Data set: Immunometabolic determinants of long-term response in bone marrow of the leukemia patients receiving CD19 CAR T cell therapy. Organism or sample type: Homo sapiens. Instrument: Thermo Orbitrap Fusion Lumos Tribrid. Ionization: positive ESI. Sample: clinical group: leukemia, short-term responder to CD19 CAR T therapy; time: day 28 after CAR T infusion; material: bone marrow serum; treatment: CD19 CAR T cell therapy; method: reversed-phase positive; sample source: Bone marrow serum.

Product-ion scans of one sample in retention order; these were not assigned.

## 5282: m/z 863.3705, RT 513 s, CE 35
84.0806 595
86.0961 999
120.0803 697
127.0610 524
129.1019 843
133.1725 453
155.0862 518
166.8390 483
409.4624 515

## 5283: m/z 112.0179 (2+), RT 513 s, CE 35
42.0337 179
58.9324 31
75.9351 95
79.4976 102
88.5029 999
89.0015 22
89.0046 39
91.0055 22
93.9456 35
97.5081 73
100.0108 207
102.9460 26
116.9616 484
134.9721 65

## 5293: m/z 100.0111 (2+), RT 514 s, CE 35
41.0384 246
42.0337 164
43.0177 999
44.0130 636
44.0211 194
50.7259 201
55.0177 428
55.0540 948
56.0493 310
57.0698 175
58.0285 585
58.0650 252
69.0332 202
71.3054 142
72.0442 478
72.0807 367
77.0416 163
82.0648 248
83.0125 347
83.0852 224
98.0597 135
178.2917 390

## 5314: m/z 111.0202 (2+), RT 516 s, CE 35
42.0337 280
43.0177 52
55.0540 27
58.9324 34
75.9351 98
79.4975 30
88.5028 999
93.9456 39
97.0092 59
97.5081 396
100.0108 628
115.9637 47
116.9615 540
133.9742 30
134.9720 255
157.9880 74

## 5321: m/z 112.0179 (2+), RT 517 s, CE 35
42.0337 173
58.9324 26
75.9351 93
79.4976 102
88.5029 999
89.0016 26
89.0046 45
93.9456 34
97.5081 63
100.0108 206
102.9459 24
116.9616 489
134.9721 60

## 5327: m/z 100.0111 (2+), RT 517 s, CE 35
43.0177 973
44.0129 570
44.0211 286
44.0494 435
55.0177 405
55.0540 999
56.0493 535
58.0285 886
58.0650 257
59.0308 359
68.9944 294
69.0333 289
72.0441 527
72.0805 447
77.0414 230
82.0285 263
82.0649 361
83.0125 293
105.4429 212
140.4555 210
178.2839 934
178.2942 648

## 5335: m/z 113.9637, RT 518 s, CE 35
40.9871 86
41.0384 42
42.0337 148
43.0177 45
44.0129 24
44.0493 45
58.9976 74
62.0235 116
68.0492 29
71.0288 999
80.0341 169
82.0135 105
91.0008 22
100.0240 37

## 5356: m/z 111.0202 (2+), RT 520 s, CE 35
42.0337 189
43.0177 47
58.9324 26
75.9351 95
79.4976 147
88.0040 50
88.5029 999
91.0055 26
93.9456 34
97.5081 50
100.0108 193
102.9460 21
115.9638 37
116.9616 497
134.9721 50

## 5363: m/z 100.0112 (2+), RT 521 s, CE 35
41.0385 159
43.0177 788
44.0129 512
44.0211 147
44.0494 227
50.7258 272
51.0611 140
55.0176 334
55.0540 619
56.0493 372
57.0446 140
57.0570 146
58.0285 683
58.0649 288
66.9721 134
68.9945 239
72.0441 412
72.0806 290
82.0285 140
83.0124 287
83.0850 175
178.2904 999

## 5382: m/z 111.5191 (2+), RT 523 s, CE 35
42.0337 197
43.0177 33
58.9324 30
75.9351 94
79.4975 30
85.9433 20
88.0040 26
88.5029 999
89.0045 36
93.9456 30
97.0092 29
97.5081 131
100.0108 262
102.9460 20
111.5188 25
115.9637 24
116.9616 470
134.9721 86
157.9880 22

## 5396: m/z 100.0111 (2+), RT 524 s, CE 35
42.0337 211
43.0177 847
44.0129 487
44.0494 168
50.7256 293
55.0176 383
55.0540 999
56.0493 326
57.0697 188
58.0285 699
58.0650 253
59.0310 216
69.0332 170
72.0441 508
72.0805 263
77.0415 161
78.9310 152
82.0648 207
83.0852 196
142.2291 157
178.2825 302
178.2917 681

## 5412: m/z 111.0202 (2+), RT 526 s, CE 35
42.0336 309
43.0177 59
58.9324 39
75.9351 125
79.4975 24
88.5028 999
93.9456 55
97.0092 54
97.5081 441
100.0108 698
102.9459 20
115.9637 46
116.9615 615
133.9740 22
134.9720 268
157.9879 92

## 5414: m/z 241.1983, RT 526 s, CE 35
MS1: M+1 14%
43.0176 41
55.0539 28
59.0308 29
62.9895 20
67.0540 25
75.0258 999
77.0227 28
77.0414 25
79.0539 20
81.0696 39
93.0363 759
95.0851 52
109.1008 26
115.0570 44
116.0522 69
121.1008 24
123.0799 22
241.1980 37

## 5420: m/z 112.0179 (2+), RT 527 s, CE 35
42.0337 182
58.9324 26
75.9351 96
79.4975 36
88.5029 999
89.0045 45
93.9456 30
97.5082 140
100.0108 269
116.9616 491
134.9720 87
157.9880 20

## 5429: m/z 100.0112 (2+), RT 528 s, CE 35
41.0385 217
42.0337 181
43.0177 918
44.0129 571
44.0493 310
50.7257 218
53.0384 158
55.0176 421
55.0540 999
56.0493 348
58.0285 812
58.0649 307
60.3869 166
61.0103 214
70.9039 159
72.0441 465
72.0804 427
81.0695 191
82.0648 251
113.1341 168
142.2019 157
178.2904 443

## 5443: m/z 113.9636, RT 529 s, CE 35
40.9871 70
41.0384 46
42.0337 167
43.0177 43
44.0129 30
44.0493 49
58.9976 74
62.0235 80
68.0491 26
71.0288 999
80.0341 239
82.0135 94
91.0007 20
94.0447 22
100.0240 43

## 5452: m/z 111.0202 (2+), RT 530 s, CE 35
42.0337 299
43.0177 58
55.0540 23
58.9324 38
75.9351 108
79.4975 29
88.5029 999
93.9456 44
97.0092 60
97.5081 357
100.0108 619
102.9459 20
108.5172 28
115.9637 46
116.9616 551
133.9742 22
134.9720 256
157.9880 89

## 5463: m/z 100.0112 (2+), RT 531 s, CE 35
41.2204 153
42.0337 404
43.0177 999
44.0129 598
44.0494 308
55.0176 569
55.0540 921
56.0492 317
58.0286 644
58.0649 234
68.9945 197
69.0333 341
72.0442 423
72.0805 458
77.0416 216
82.0282 149
82.0649 190
82.6870 150
83.0125 244
83.0853 198
176.2444 152
178.2881 316

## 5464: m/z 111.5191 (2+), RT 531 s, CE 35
42.0337 186
43.0177 28
58.9324 24
75.9351 92
79.4976 158
88.0040 32
88.5028 999
89.0045 38
91.0055 32
93.9456 28
97.5081 53
100.0108 184
102.9459 21
115.9637 21
116.9615 508
134.9720 49

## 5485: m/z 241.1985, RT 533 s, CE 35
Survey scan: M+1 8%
43.0177 33
55.0540 28
59.0309 26
67.0540 25
75.0258 999
81.0695 21
93.0363 724
95.0852 30
115.0570 37
116.0522 67
241.1978 42

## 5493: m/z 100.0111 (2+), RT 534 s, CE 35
42.7606 113
43.0177 999
44.0129 407
44.0211 164
44.0494 217
44.2414 119
50.7249 183
55.0176 326
55.0540 723
56.0493 198
58.0285 446
58.0649 238
68.9155 114
72.0441 372
72.0805 261
77.0413 136
82.0648 197
83.0126 203
83.0852 175
130.0239 127
178.2862 405
193.7095 115

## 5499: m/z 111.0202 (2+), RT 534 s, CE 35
42.0337 297
43.0177 52
58.9324 37
75.9351 133
79.4975 32
88.5029 999
91.0054 31
93.9456 50
97.0092 55
97.5081 470
100.0108 716
102.9460 22
108.5172 25
109.0162 31
115.9638 50
116.9616 670
134.9720 350
157.9880 128

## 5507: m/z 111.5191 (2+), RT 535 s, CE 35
42.0337 247
43.0177 25
58.9324 32
75.9351 123
79.4974 22
88.5029 999
89.0046 41
93.9457 34
97.0093 30
97.5081 197
100.0109 336
111.5188 45
115.9637 22
116.9616 538
134.9721 118
157.9881 38
178.2872 23

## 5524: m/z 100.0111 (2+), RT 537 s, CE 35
41.0385 184
41.3162 123
42.0338 149
43.0177 934
44.0129 367
44.0494 191
55.0177 263
55.0540 999
56.0493 127
58.0285 527
58.0650 194
59.0309 152
65.9333 129
68.9944 165
72.0441 444
72.0806 281
82.0650 277
83.0125 180
83.0851 163
86.8112 123
103.3510 124
178.2854 745

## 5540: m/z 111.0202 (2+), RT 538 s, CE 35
42.0337 286
43.0177 37
58.9324 39
75.9351 124
79.4974 38
85.9433 23
88.5029 999
93.9456 39
97.0092 40
97.5081 391
100.0108 695
102.9459 24
115.9637 38
116.9616 620
133.9743 21
134.9721 286
157.9880 105
178.2920 21

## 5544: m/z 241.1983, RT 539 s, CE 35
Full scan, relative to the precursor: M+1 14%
43.0176 23
55.0540 28
59.0309 31
62.9894 22
75.0258 999
77.0415 21
81.0695 20
93.0363 721
95.0851 23
115.0570 33
116.0522 89
241.1980 33

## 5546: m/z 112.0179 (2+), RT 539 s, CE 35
42.0337 318
58.9324 39
75.9352 151
79.4976 37
88.5030 999
89.0046 40
93.9457 54
97.5082 412
98.0071 23
100.0109 713
100.5126 50
116.9617 658
134.9723 337
157.9883 128

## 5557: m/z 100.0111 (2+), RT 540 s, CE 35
42.0337 306
43.0177 950
44.0129 571
44.0493 275
50.7252 188
55.0177 328
55.0540 999
56.0493 332
58.0285 693
58.0649 323
68.9944 272
69.0331 182
72.0440 488
72.0808 263
82.0650 373
83.0126 242
83.0852 296
123.4330 181
136.8674 154
158.6779 173
178.2857 221
183.0349 166

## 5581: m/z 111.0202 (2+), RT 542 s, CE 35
42.0337 311
43.0177 30
58.9324 35
75.9351 118
79.4975 28
85.9433 27
88.5030 999
93.9457 42
97.0093 42
97.5082 383
100.0109 716
102.9461 21
115.9639 38
116.9617 639
134.9723 298
157.9883 116

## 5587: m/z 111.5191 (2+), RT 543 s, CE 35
42.0337 384
43.0177 37
58.9325 55
75.9352 163
85.9433 29
88.5030 999
89.0047 36
91.0056 28
93.9457 52
97.0094 35
97.5083 475
100.0110 776
100.5126 44
111.5190 253
115.9639 37
116.9617 778
117.9697 22
133.9745 22
134.9723 434
157.9883 188
178.2902 40

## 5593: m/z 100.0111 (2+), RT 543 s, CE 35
42.0337 290
43.0177 999
44.0129 380
44.0493 228
50.7257 171
55.0176 381
55.0540 778
56.0493 302
58.0285 358
58.0649 300
59.0489 119
68.9942 132
72.0442 227
72.0805 302
77.0415 164
81.0695 249
82.0648 238
83.0126 248
95.5495 120
141.1350 123
178.2820 312
178.2917 801

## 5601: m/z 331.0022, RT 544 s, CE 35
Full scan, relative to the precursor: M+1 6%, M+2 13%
98.9838 999
100.9880 26
174.9918 25
176.9889 56

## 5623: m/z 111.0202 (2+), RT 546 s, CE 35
42.0337 316
43.0177 38
58.9324 36
75.9352 132
79.4975 37
85.9433 24
88.5030 999
91.0054 27
93.9457 47
97.0093 38
97.5083 391
100.0110 726
102.9460 21
108.5173 23
115.9639 33
116.9617 671
117.9696 21
134.9723 363
157.9884 135

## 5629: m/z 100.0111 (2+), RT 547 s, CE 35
41.0386 119
42.0337 193
43.0177 999
44.0130 179
44.0210 102
44.0493 193
55.0177 240
55.0540 756
56.0493 180
58.0285 393
58.0649 132
59.0490 103
69.0331 101
72.0441 283
72.0805 270
77.0415 185
82.0284 115
82.0650 155
83.0126 117
83.0853 131
89.7948 97
178.2862 148

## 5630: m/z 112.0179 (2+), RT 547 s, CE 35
42.0337 231
58.9324 33
75.9351 121
79.4975 30
88.5029 999
89.0046 47
93.9457 27
97.5082 210
100.0109 357
100.5125 21
102.9460 20
116.9616 570
134.9721 125
157.9881 37

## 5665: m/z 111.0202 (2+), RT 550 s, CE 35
42.0337 331
43.0177 34
58.9324 41
75.9352 124
79.4975 33
85.9434 21
88.5030 999
91.0055 28
93.9457 41
97.0093 48
97.5082 412
100.0110 748
108.5173 23
115.9639 30
116.9617 653
134.9723 317
157.9883 150

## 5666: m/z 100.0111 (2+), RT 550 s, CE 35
42.0337 151
43.0177 999
44.0129 246
44.0211 126
44.0493 187
55.0177 242
55.0540 806
56.0494 126
57.0446 123
58.0285 449
58.0650 207
68.9944 101
72.0443 175
72.0805 211
77.0415 154
79.0537 97
82.0650 223
83.0125 124
83.0851 104
151.5643 96
174.6926 104
178.2871 181

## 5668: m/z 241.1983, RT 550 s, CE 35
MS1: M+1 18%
59.0309 31
62.9894 22
75.0258 999
77.0414 20
93.0363 692
115.0569 42
116.0522 74
241.1974 39

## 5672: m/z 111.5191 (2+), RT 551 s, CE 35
42.0337 236
58.9324 31
75.9351 123
79.4975 26
85.9433 24
88.5028 999
89.0045 39
93.9456 27
97.5081 224
100.0108 369
111.5188 49
116.9615 625
134.9720 141
157.9879 49

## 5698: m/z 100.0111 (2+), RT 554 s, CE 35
41.0385 154
42.0337 265
43.0177 940
44.0129 443
44.0210 215
44.0493 284
50.7261 133
53.8040 130
55.0177 342
55.0540 999
56.0492 235
58.0285 451
58.0649 234
59.0309 182
72.0440 399
72.0805 388
77.0416 245
82.0648 196
83.0127 211
83.0853 232
169.2568 140
178.2913 235

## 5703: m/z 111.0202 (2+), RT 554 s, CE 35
42.0337 351
43.0177 25
58.9324 41
75.9351 144
79.4975 36
85.9433 22
88.5030 999
91.0055 23
93.9457 53
97.0094 25
97.5082 424
100.0109 772
102.9460 21
115.9638 31
116.9617 718
117.9696 20
134.9723 363
157.9883 147

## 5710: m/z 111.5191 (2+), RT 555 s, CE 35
42.0337 232
58.9324 32
75.9351 116
79.4974 21
85.9432 22
88.5029 999
89.0045 34
93.9456 35
97.5081 197
100.0108 363
100.5125 24
111.5188 55
116.9615 599
134.9720 125
157.9880 42

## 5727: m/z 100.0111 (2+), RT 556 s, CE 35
41.0385 149
42.0337 134
43.0177 999
44.0130 214
44.0211 101
44.0493 182
48.4772 96
55.0176 276
55.0540 537
56.0493 152
57.0572 103
57.0697 97
58.0285 279
58.0650 135
59.0490 98
72.0442 206
72.0805 339
77.0415 158
81.0698 104
82.0647 114
83.0126 184
178.2875 185

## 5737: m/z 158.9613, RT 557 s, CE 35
41.0385 29
43.0177 38
55.0540 25
55.9341 112
57.0696 27
59.9300 150
72.0441 51
72.0804 43
72.9368 60
75.0257 23
75.9351 72
76.9326 999
91.0538 29
94.9432 295
105.0696 26
114.9710 34
115.9635 27
117.9591 401
118.9669 30
129.0693 36
131.0853 30
135.9697 23

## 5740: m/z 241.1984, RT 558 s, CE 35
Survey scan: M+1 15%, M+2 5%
59.0309 27
62.9894 23
75.0258 999
77.0414 24
93.0363 706
115.0570 44
116.0523 79
241.1979 42

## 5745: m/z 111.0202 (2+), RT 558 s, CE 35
42.0337 337
43.0177 27
58.9324 46
75.9352 148
79.4975 30
85.9433 23
88.5030 999
91.0056 25
93.9457 42
97.0093 42
97.5083 363
100.0110 813
115.9639 42
116.9617 749
134.9723 395
157.9884 160
178.2922 28

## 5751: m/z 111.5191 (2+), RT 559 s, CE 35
42.0337 332
58.9324 43
75.9352 159
79.4976 30
85.9433 25
88.5030 999
89.0046 31
91.0055 23
93.9457 46
97.0094 23
97.5083 365
100.0110 788
100.5127 50
102.9461 22
111.5190 263
115.9639 26
116.9617 731
134.9723 369
157.9883 172

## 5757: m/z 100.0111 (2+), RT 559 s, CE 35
41.0385 173
42.0337 234
43.0177 999
44.0130 277
44.0211 145
44.0493 294
47.5985 116
55.0177 191
55.0540 889
56.0493 162
56.8783 111
57.0446 151
58.0285 361
58.0650 241
72.0441 329
72.0805 454
77.0413 303
79.0539 134
81.0697 124
82.0650 157
83.0125 112
178.2880 305

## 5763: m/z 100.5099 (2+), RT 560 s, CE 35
42.0337 102
43.0177 578
44.0130 35
55.0176 31
55.0540 94
58.0285 38
59.0602 247
60.0442 999
72.0442 25
72.0805 37
77.0417 22
83.0853 20
178.2886 21

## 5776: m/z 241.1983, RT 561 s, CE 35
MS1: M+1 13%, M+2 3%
59.0309 28
75.0258 999
77.0414 23
93.0363 704
115.0570 47
116.0522 84
241.1977 40

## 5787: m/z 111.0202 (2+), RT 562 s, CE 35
42.0337 315
43.0177 26
58.9325 40
75.9352 154
79.4976 26
85.9433 25
88.5030 999
91.0056 28
93.9457 46
97.0094 21
97.5083 381
100.0110 781
102.9461 33
109.0163 21
115.9639 29
116.9618 738
134.9724 368
157.9884 173
178.2916 31

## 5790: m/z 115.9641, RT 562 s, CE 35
42.0337 38
43.0177 43
44.9790 88
46.9946 104
57.0333 22
60.0213 23
62.9894 228
70.0648 251
72.0276 195
75.0258 999
78.9842 21
80.9999 75
81.0329 37
93.0363 853

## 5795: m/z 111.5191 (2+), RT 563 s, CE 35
42.0337 262
58.9324 35
75.9351 120
88.5029 999
89.0045 37
93.9456 31
97.5081 211
100.0108 360
100.5126 22
111.5188 62
116.9615 626
134.9721 137
157.9880 48

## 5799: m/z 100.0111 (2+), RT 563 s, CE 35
41.0385 203
42.0337 235
43.0177 923
44.0129 418
44.0210 146
44.0493 166
50.7258 143
55.0177 222
55.0540 999
56.0493 242
57.0446 230
57.0697 221
58.0285 466
58.0650 249
69.0332 198
72.0440 360
72.0805 435
77.0415 188
82.0648 245
83.0125 191
83.0853 284
178.2887 305

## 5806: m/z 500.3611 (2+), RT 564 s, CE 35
83.0852 66
87.0438 122
87.0801 59
89.0594 999
97.0644 62
101.0594 96
101.0958 165
103.0750 142
117.0906 71
131.1063 71
133.0855 437
145.1219 264
147.1010 111
159.1374 150
177.1118 143
178.2874 177
189.1480 87
191.1274 125
203.1637 165
256.6927 48
491.8466 63
492.3482 49

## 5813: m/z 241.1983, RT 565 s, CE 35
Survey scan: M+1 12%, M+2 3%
59.0309 27
75.0258 999
93.0363 684
115.0570 56
116.0522 83
241.1978 46

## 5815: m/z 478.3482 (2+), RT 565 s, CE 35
83.0852 71
86.0961 200
87.0437 115
89.0594 999
97.0645 98
101.0593 114
101.0958 175
103.0750 150
131.1063 81
133.0855 331
145.1220 289
147.1012 109
149.6040 101
149.6140 135
149.6242 100
159.1375 135
163.0151 73
177.1117 110
189.1482 100
191.1276 102
203.1638 126
337.2734 80

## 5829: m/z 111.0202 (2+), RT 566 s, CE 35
42.0337 345
58.9325 36
75.9352 130
79.4976 37
85.9434 24
88.5030 999
91.0055 25
93.9457 42
97.0093 26
97.5083 396
100.0110 836
115.9639 33
116.9617 749
117.9696 20
134.9723 380
157.9884 177
178.2918 32

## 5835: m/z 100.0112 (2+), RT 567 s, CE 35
42.0337 262
43.0177 999
44.0130 289
44.0211 188
44.0493 240
50.7259 140
55.0177 167
55.0540 768
56.0493 154
58.0285 402
58.0649 291
59.0310 136
61.0102 165
72.0442 276
72.0805 346
77.0416 258
82.0650 170
83.0125 217
83.0852 260
88.9490 125
178.2877 262
179.7214 128

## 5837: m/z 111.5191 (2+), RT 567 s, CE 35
42.0337 290
58.9324 40
75.9351 123
79.4975 31
85.9433 22
88.5029 999
89.0046 36
93.9456 28
97.0093 21
97.5082 237
100.0108 417
111.5188 55
116.9616 667
134.9721 158
157.9881 50
178.2872 31
